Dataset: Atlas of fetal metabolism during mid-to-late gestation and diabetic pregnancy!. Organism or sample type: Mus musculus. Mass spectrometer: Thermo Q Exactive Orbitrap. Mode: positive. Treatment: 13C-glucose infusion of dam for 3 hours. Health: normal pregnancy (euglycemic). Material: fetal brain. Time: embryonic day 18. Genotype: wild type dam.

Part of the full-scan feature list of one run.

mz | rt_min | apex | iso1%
608.7482 | 18.85 | 1.9e4 | -
346.8363 | 18.85 | 1.8e4 | -
176.8114 | 18.85 | 1.8e4 | -
782.6154 | 18.85 | 1.7e4 | -
124.9433 | 18.85 | 1.5e4 | -
726.6811 | 18.85 | 1.4e4 | -
682.6603 | 18.85 | 1.4e4 | -
482.7501 | 18.85 | 1.3e4 | -
725.6823 | 18.85 | 1.3e4 | -
582.7056 | 18.85 | 1.2e4 | -
420.7503 | 18.85 | 1.2e4 | -
160.8869 | 18.85 | 1.2e4 | -
160.9097 | 18.85 | 1.1e4 | -
808.6592 | 18.85 | 8.6e3 | -
132.9045 | 18.85 | 8.3e3 | -
218.8650 | 18.90 | 1.4e5 | -
300.8101 | 18.90 | 1.0e5 | -
422.8123 | 18.90 | 7.8e4 | -
262.8546 | 18.90 | 7.7e4 | -
362.8099 | 18.90 | 5.9e4 | -
644.7060 | 18.90 | 4.0e4 | -
624.7221 | 18.90 | 4.0e4 | 30
324.8542 | 18.90 | 3.9e4 | -
462.7658 | 18.90 | 3.7e4 | -
176.9002 | 18.90 | 3.5e4 | -
176.8654 | 18.90 | 3.1e4 | -
506.7942 | 18.90 | 2.7e4 | -
544.7503 | 18.90 | 2.6e4 | -
524.7665 | 18.90 | 2.6e4 | -
421.1714 | 18.90 | 2.5e4 | -
706.7053 | 18.90 | 2.2e4 | -
222.9010 | 18.90 | 2.2e4 | -
424.8103 | 18.90 | 2.0e4 | -
164.8970 | 18.90 | 2.0e4 | -
98.9259 | 18.90 | 2.0e4 | -
844.6177 | 18.90 | 1.9e4 | -
646.7044 | 18.90 | 1.8e4 | -
356.7763 | 18.90 | 1.8e4 | -
176.8904 | 18.90 | 1.8e4 | -
446.7919 | 18.90 | 1.7e4 | -
